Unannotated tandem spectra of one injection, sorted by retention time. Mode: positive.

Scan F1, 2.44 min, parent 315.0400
mz,intensity
315.037,100
283.010,10
219.039,4
255.113,3
118.987,2
287.139,2
300.110,2
297.123,2
189.028,1
269.128,1

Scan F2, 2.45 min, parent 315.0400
mz,intensity
297.067,100
282.966,93
287.063,68
255.101,18
300.153,8
219.000,7
298.115,5
279.103,3
296.219,3
269.092,3

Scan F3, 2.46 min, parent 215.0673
mz,intensity
119.023,100
101.023,23
83.044,21
96.954,11
164.976,10
183.050,4
136.978,3
185.070,2
197.075,2
89.109,1

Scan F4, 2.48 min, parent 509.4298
mz,intensity
356.221,100
478.430,28
154.056,26
491.258,4
123.116,3
477.290,2
492.223,2
357.314,1
465.304,1

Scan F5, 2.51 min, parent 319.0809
mz,intensity
301.191,100
302.272,55
287.144,54
221.175,45
136.996,34
291.292,19
138.842,13
101.019,13
157.067,11
237.175,10

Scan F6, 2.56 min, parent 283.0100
mz,intensity
133.050,100
177.049,93
88.953,70
265.175,21
195.035,20
239.119,18
221.167,8
251.120,2
104.898,1
223.212,1

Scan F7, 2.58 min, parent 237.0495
mz,intensity
205.070,100
104.024,58
218.977,36
118.953,33
220.203,9
209.068,6
159.049,6
179.068,5
171.143,4
121.968,4

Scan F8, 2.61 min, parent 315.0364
mz,intensity
282.963,100
287.143,12
297.050,11
219.175,8
255.126,4
187.162,2
298.182,2
134.997,2
189.084,1

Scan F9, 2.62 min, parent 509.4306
mz,intensity
356.300,100
154.124,28
478.423,27
357.374,8
345.199,5
426.979,4
477.333,3
123.091,3
500.914,2
479.431,2

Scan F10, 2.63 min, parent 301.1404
mz,intensity
255.113,100
237.050,33
283.108,32
241.097,12
245.078,8
240.232,5
272.148,4

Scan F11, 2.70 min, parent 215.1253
mz,intensity
118.966,100
101.046,23
96.999,15
83.083,13
183.230,10
71.101,7
197.002,5
165.053,4
95.121,2
187.076,2

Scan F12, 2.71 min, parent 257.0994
mz,intensity
117.071,100
239.230,80
159.147,72
140.102,66
211.267,36
225.003,30
215.264,22
199.163,20
175.087,18
143.138,18

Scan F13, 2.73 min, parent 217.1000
mz,intensity
198.967,100
155.047,23
114.122,22
158.039,20
185.126,18
132.158,14
116.111,11
189.198,10
130.026,9
62.942,9

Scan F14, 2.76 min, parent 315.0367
mz,intensity
283.052,100
297.113,27
287.075,23
255.297,22
298.300,11
219.055,7
284.283,6
189.111,5
233.136,4
85.091,3

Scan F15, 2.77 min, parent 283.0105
mz,intensity
177.060,100
133.042,98
89.105,67
265.141,45
266.096,20
239.224,14
195.165,11
255.059,8
221.201,7
250.242,6

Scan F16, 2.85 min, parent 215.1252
mz,intensity
119.039,100
187.082,46
101.011,28
183.010,25
97.043,21
165.155,14
127.119,13
197.078,11
141.099,9
113.034,8

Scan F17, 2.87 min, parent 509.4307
mz,intensity
356.194,100
478.255,36
154.004,34
357.268,6
491.379,3
479.379,3
122.950,2
492.268,2
465.019,1
427.053,1

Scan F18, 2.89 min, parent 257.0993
mz,intensity
159.025,100
240.152,17
238.894,16
131.069,5
196.990,5
183.225,4
123.081,3
143.087,3
88.101,3
140.930,2

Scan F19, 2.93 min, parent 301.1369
mz,intensity
86.117,100
256.202,35
283.332,30
284.190,14
255.124,11
257.274,9
212.166,9
245.141,8
161.122,7
128.974,6

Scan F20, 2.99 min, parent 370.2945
mz,intensity
123.054,100
154.185,36
199.085,30
217.035,18
98.084,8
339.379,8
95.086,7
352.358,3
138.999,3
353.248,3

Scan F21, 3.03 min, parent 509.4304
mz,intensity
356.254,100
154.065,29
478.381,26
357.392,6
449.155,3
123.106,2
491.348,2
479.511,2
354.849,1
426.948,1

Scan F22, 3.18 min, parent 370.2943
mz,intensity
123.053,100
370.298,72
154.095,34
199.040,28
98.005,12
95.042,6
339.229,5
217.173,5
353.283,4
338.242,3

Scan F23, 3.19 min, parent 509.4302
mz,intensity
356.185,100
154.054,34
478.325,32
357.265,5
491.432,3
122.965,2
479.334,2
477.485,2
465.114,2
438.324,1

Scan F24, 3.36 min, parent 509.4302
mz,intensity
356.248,100
154.107,28
478.398,25
491.286,5
357.178,4
479.406,2
123.122,2
427.018,2
492.105,1
451.066,1

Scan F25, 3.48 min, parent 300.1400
mz,intensity
283.143,100
169.016,5
242.274,5
283.872,4
199.927,4
266.282,3
137.047,3
173.177,2
285.855,2
122.918,2

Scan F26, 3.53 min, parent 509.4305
mz,intensity
356.287,100
154.085,31
478.341,29
491.299,5
357.248,3
123.048,2
452.950,2
479.399,1
427.150,1
449.291,1

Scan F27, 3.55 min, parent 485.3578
mz,intensity
184.115,100
385.223,14
302.159,13
185.110,5
128.127,4
467.216,3
102.018,3
468.186,2
325.350,2
166.110,2

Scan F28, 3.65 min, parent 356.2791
mz,intensity
140.063,100
123.104,87
154.159,24
199.127,16
124.003,15
337.973,13
339.311,11
185.193,10
297.133,7
217.031,7

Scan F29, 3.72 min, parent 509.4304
mz,intensity
356.179,100
478.292,28
153.995,28
491.235,6
123.025,5
357.136,2
438.254,2
465.397,1
449.007,1
451.194,1

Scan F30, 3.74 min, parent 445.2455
mz,intensity
271.205,100
427.358,53
399.351,26
409.255,20
429.190,11
253.267,8
385.291,5
333.216,4
362.943,4
436.484,3

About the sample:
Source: Homo sapiens
Acquired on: LTQ Velos ETD
Study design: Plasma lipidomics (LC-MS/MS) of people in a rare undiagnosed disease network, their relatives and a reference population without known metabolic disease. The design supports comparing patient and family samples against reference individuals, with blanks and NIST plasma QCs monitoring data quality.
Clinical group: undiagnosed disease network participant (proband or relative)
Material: blood plasma
Method: LC-MS/MS lipidomics positive mode
Data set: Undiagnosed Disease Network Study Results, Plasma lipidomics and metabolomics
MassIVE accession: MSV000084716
